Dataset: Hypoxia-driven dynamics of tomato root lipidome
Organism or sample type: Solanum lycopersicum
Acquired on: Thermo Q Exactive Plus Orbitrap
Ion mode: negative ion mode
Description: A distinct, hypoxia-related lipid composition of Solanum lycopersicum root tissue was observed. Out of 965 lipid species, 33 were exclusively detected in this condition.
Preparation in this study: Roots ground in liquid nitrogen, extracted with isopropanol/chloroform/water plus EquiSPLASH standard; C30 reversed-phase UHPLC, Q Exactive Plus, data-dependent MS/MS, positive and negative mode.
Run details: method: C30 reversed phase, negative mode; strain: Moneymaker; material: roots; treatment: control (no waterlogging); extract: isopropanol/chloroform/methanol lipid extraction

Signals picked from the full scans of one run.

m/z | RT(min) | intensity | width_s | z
327.2905 | 7.95 | 9.9e4 | 8 | -
199.8503 | 7.96 | 4.4e5 | 36 | 1
301.9039 | 7.96 | 6.9e4 | 28 | -
304.8984 | 7.97 | 1.8e5 | 24 | -
112.9802 | 7.97 | 1.0e5 | 23 | -
112.9808 | 7.97 | 9.3e4 | 5 | -
115.9150 | 7.97 | 9.1e4 | 8 | -
131.9143 | 7.98 | 2.8e5 | 17 | -
729.1781 | 7.98 | 2.7e5 | 5 | 1
244.8485 | 7.98 | 6.6e4 | 17 | -
130.9277 | 8.01 | 2.2e5 | 8 | -
117.9177 | 8.04 | 4.7e5 | 21 | -
669.4584 | 8.04 | 6.8e4 | 8 | -
113.0236 | 8.05 | 8.5e4 | 8 | -
163.8962 | 8.05 | 7.7e4 | 12 | -
134.9205 | 8.06 | 1.7e5 | 16 | -
146.9301 | 8.06 | 7.1e4 | 30 | -
173.9252 | 8.07 | 3.4e5 | 16 | -
280.8982 | 8.07 | 1.6e5 | 11 | -
144.8648 | 8.07 | 9.5e4 | 23 | -
336.8555 | 8.07 | 9.5e4 | 22 | -
206.8826 | 8.07 | 9.0e4 | 13 | -
204.8819 | 8.07 | 6.6e4 | 18 | -
287.9035 | 8.07 | 6.3e4 | 16 | -
146.9204 | 8.10 | 4.9e5 | 65 | -
131.9143 | 8.10 | 3.6e5 | 9 | -
145.9255 | 8.10 | 2.4e5 | 68 | -
158.9668 | 8.10 | 1.6e5 | 5 | -
144.9161 | 8.10 | 1.3e5 | 16 | -
118.9314 | 8.13 | 1.1e5 | 45 | -
399.3479 | 8.13 | 7.1e4 | 10 | -
144.8664 | 8.15 | 1.1e5 | 18 | -
112.9446 | 8.16 | 9.5e4 | 11 | -
158.9083 | 8.18 | 1.8e5 | 7 | -
115.9158 | 8.18 | 1.8e5 | 15 | -
116.9236 | 8.18 | 1.2e5 | 22 | -
190.9275 | 8.18 | 6.5e4 | 34 | -
160.9344 | 8.21 | 5.4e5 | 17 | -
130.9277 | 8.21 | 5.0e5 | 22 | -
341.8572 | 8.21 | 4.4e5 | 15 | -
221.8783 | 8.21 | 2.5e5 | 59 | -
218.8773 | 8.21 | 2.2e5 | 59 | -
332.8265 | 8.21 | 2.0e5 | 15 | -
180.9723 | 8.21 | 1.9e5 | 13 | -
412.1922 | 8.21 | 1.7e5 | 14 | 1
251.8851 | 8.21 | 1.3e5 | 25 | -
159.9380 | 8.21 | 1.3e5 | 15 | -
206.9721 | 8.21 | 1.3e5 | 16 | -
128.0339 | 8.21 | 1.3e5 | 18 | -
156.8938 | 8.21 | 1.2e5 | 28 | -
134.9263 | 8.21 | 1.2e5 | 14 | -
293.1758 | 8.21 | 1.1e5 | 19 | -
173.8681 | 8.21 | 1.0e5 | 21 | -
314.8606 | 8.21 | 9.9e4 | 7 | -
115.9404 | 8.21 | 9.8e4 | 33 | -
189.8881 | 8.21 | 9.0e4 | 28 | -
175.8652 | 8.21 | 8.9e4 | 13 | -
100.9446 | 8.21 | 8.8e4 | 43 | -
197.9624 | 8.21 | 8.3e4 | 41 | -
192.8895 | 8.21 | 8.2e4 | 46 | -
188.9488 | 8.21 | 7.4e4 | 27 | -
162.9300 | 8.21 | 7.3e4 | 14 | -
137.0232 | 8.21 | 6.5e4 | 53 | -
161.9343 | 8.21 | 6.4e4 | 15 | -
220.8769 | 8.24 | 4.1e5 | 64 | -
261.9141 | 8.24 | 3.2e5 | 21 | -
343.8521 | 8.24 | 1.5e5 | 10 | -
340.8595 | 8.24 | 1.2e5 | 18 | -
721.4205 | 8.24 | 1.1e5 | 8 | -
633.4373 | 8.24 | 9.0e4 | 7 | -
329.9016 | 8.24 | 8.0e4 | 30 | -
115.9247 | 8.24 | 7.4e4 | 45 | -
381.1951 | 8.24 | 7.0e4 | 13 | -
331.8286 | 8.24 | 6.9e4 | 20 | -
158.9673 | 8.26 | 2.8e5 | 18 | -
533.3518 | 8.26 | 2.3e5 | 6 | 1
115.8795 | 8.26 | 1.6e5 | 12 | -
171.9459 | 8.26 | 9.5e4 | 18 | -
161.8929 | 8.26 | 7.6e4 | 29 | -
116.8867 | 8.26 | 7.4e4 | 18 | -
117.0543 | 8.26 | 6.8e4 | 13 | -
593.4059 | 8.29 | 5.4e5 | 9 | 1
158.9102 | 8.29 | 2.5e5 | 11 | -
183.8969 | 8.29 | 1.7e5 | 21 | -
115.8782 | 8.29 | 1.4e5 | 23 | -
184.8889 | 8.29 | 1.2e5 | 58 | -
112.9455 | 8.29 | 1.1e5 | 14 | -
139.0057 | 8.29 | 6.4e4 | 17 | -
118.9228 | 8.31 | 5.2e5 | 46 | -
149.9357 | 8.31 | 5.0e5 | 49 | -
118.9255 | 8.31 | 3.9e5 | 43 | -
134.9205 | 8.31 | 2.7e5 | 21 | -
837.4825 | 8.31 | 2.2e5 | 11 | 1
661.3937 | 8.31 | 2.1e5 | 8 | 1
118.9350 | 8.31 | 2.0e5 | 48 | -
102.9305 | 8.31 | 1.9e5 | 44 | -
144.9282 | 8.31 | 1.3e5 | 70 | -
101.9227 | 8.31 | 1.3e5 | 69 | -
112.9801 | 8.31 | 1.3e5 | 30 | -
112.9808 | 8.31 | 1.1e5 | 13 | -
583.3770 | 8.31 | 1.1e5 | 8 | -
701.4251 | 8.31 | 9.8e4 | 6 | -
260.9160 | 8.31 | 9.1e4 | 23 | -
196.8781 | 8.31 | 8.1e4 | 29 | -
186.8871 | 8.31 | 7.7e4 | 43 | -
116.9305 | 8.31 | 6.3e4 | 43 | -
100.9245 | 8.34 | 4.1e5 | 23 | 1
248.9602 | 8.34 | 3.5e5 | 36 | -
687.4090 | 8.34 | 3.4e5 | 12 | 1
159.0384 | 8.34 | 2.3e5 | 17 | 1
115.9150 | 8.34 | 1.8e5 | 27 | -
158.9079 | 8.34 | 1.7e5 | 13 | 1
190.8875 | 8.34 | 1.7e5 | 65 | -
609.3925 | 8.34 | 1.5e5 | 10 | 1
231.9312 | 8.34 | 1.2e5 | 35 | -
144.9778 | 8.34 | 1.0e5 | 20 | -
636.4117 | 8.34 | 1.0e5 | 8 | -
219.8781 | 8.37 | 3.9e5 | 61 | -
115.9593 | 8.37 | 1.5e5 | 34 | -
160.9899 | 8.37 | 9.8e4 | 43 | -
116.9675 | 8.37 | 8.2e4 | 27 | -
194.9050 | 8.37 | 6.7e4 | 41 | -
119.9333 | 8.37 | 6.4e4 | 4 | -
185.8942 | 8.37 | 6.4e4 | 17 | -
136.8904 | 8.39 | 4.4e5 | 46 | -
115.9604 | 8.39 | 1.5e5 | 19 | -
128.9272 | 8.39 | 1.3e5 | 27 | -
146.9379 | 8.39 | 1.0e5 | 47 | -
187.8879 | 8.43 | 1.2e5 | 51 | -
144.9270 | 8.45 | 8.9e4 | 49 | -
224.8798 | 8.46 | 2.4e5 | 61 | -
624.4247 | 8.46 | 2.3e5 | 18 | 1
134.9205 | 8.52 | 2.2e5 | 21 | -
188.8870 | 8.52 | 1.3e5 | 57 | -
144.9784 | 8.52 | 1.0e5 | 19 | -
135.8936 | 8.56 | 1.5e5 | 39 | -
132.8989 | 8.56 | 8.6e4 | 27 | -
317.0057 | 8.56 | 6.9e4 | 33 | -
115.9152 | 8.58 | 1.5e5 | 32 | -
903.4567 | 8.58 | 7.9e4 | 7 | -
131.9143 | 8.60 | 3.4e5 | 42 | -
837.4824 | 8.60 | 3.2e5 | 6 | 1
216.8532 | 8.60 | 9.7e4 | 45 | -
116.9236 | 8.62 | 8.3e4 | 34 | -
116.9682 | 8.62 | 6.3e4 | 14 | -
342.8549 | 8.64 | 3.1e5 | 14 | -
853.4872 | 8.64 | 2.7e5 | 9 | 1
341.8572 | 8.64 | 2.3e5 | 14 | -
332.8265 | 8.64 | 1.1e5 | 13 | -
160.9344 | 8.66 | 4.0e5 | 18 | -
173.9252 | 8.66 | 3.1e5 | 30 | -
117.9238 | 8.66 | 1.6e5 | 24 | -
101.9400 | 8.66 | 1.3e5 | 41 | -
159.8928 | 8.66 | 1.2e5 | 23 | -
160.8915 | 8.66 | 1.2e5 | 31 | -
158.8921 | 8.66 | 8.0e4 | 25 | -
115.9405 | 8.66 | 7.1e4 | 27 | -
259.9005 | 8.69 | 5.1e5 | 33 | -
216.8790 | 8.69 | 3.4e5 | 65 | -
256.9061 | 8.69 | 2.7e5 | 34 | -
162.8923 | 8.69 | 1.6e5 | 28 | -
280.8982 | 8.69 | 1.5e5 | 46 | -
594.3778 | 8.69 | 1.4e5 | 15 | -
294.9502 | 8.69 | 1.2e5 | 15 | -
343.8523 | 8.69 | 1.0e5 | 14 | -
159.9380 | 8.69 | 9.9e4 | 13 | -
206.8826 | 8.69 | 9.5e4 | 19 | -
198.8636 | 8.69 | 9.0e4 | 33 | -
314.8611 | 8.69 | 6.3e4 | 11 | -
336.8556 | 8.71 | 1.3e5 | 32 | -
201.8583 | 8.74 | 2.0e5 | 34 | -
260.8989 | 8.74 | 1.3e5 | 33 | -
271.0160 | 8.74 | 1.2e5 | 47 | -
187.0967 | 8.76 | 4.0e5 | 6 | 1
789.4794 | 8.76 | 3.2e5 | 7 | 1
145.0494 | 8.76 | 2.6e5 | 333 | -
121.0281 | 8.76 | 1.8e5 | 158 | -
117.0179 | 8.76 | 1.3e5 | 56 | -
112.9803 | 8.76 | 1.2e5 | 23 | -
144.9169 | 8.76 | 1.0e5 | 27 | -
145.0858 | 8.76 | 9.9e4 | 35 | -
131.0700 | 8.76 | 7.3e4 | 113 | -
116.0339 | 8.76 | 6.5e4 | 11 | -
143.0338 | 8.76 | 6.4e4 | 28 | -
112.9463 | 8.80 | 8.8e4 | 10 | -
732.4610 | 8.80 | 6.7e4 | 5 | 1
199.8503 | 8.84 | 3.7e5 | 30 | -
115.9154 | 8.84 | 1.0e5 | 12 | -
112.9805 | 8.84 | 9.6e4 | 20 | -
210.9158 | 8.85 | 1.0e5 | 106 | -
200.8507 | 8.85 | 9.7e4 | 27 | -
112.9802 | 8.88 | 9.9e4 | 10 | -
213.9101 | 8.89 | 1.7e5 | 55 | -
112.9448 | 8.89 | 1.0e5 | 24 | -
134.9206 | 8.90 | 1.6e5 | 26 | -
115.9157 | 8.90 | 1.1e5 | 4 | -
158.9680 | 8.90 | 7.3e4 | 12 | -
334.8546 | 8.92 | 9.6e4 | 29 | -
333.8559 | 8.92 | 8.2e4 | 31 | -
414.2079 | 8.92 | 6.4e4 | 12 | -
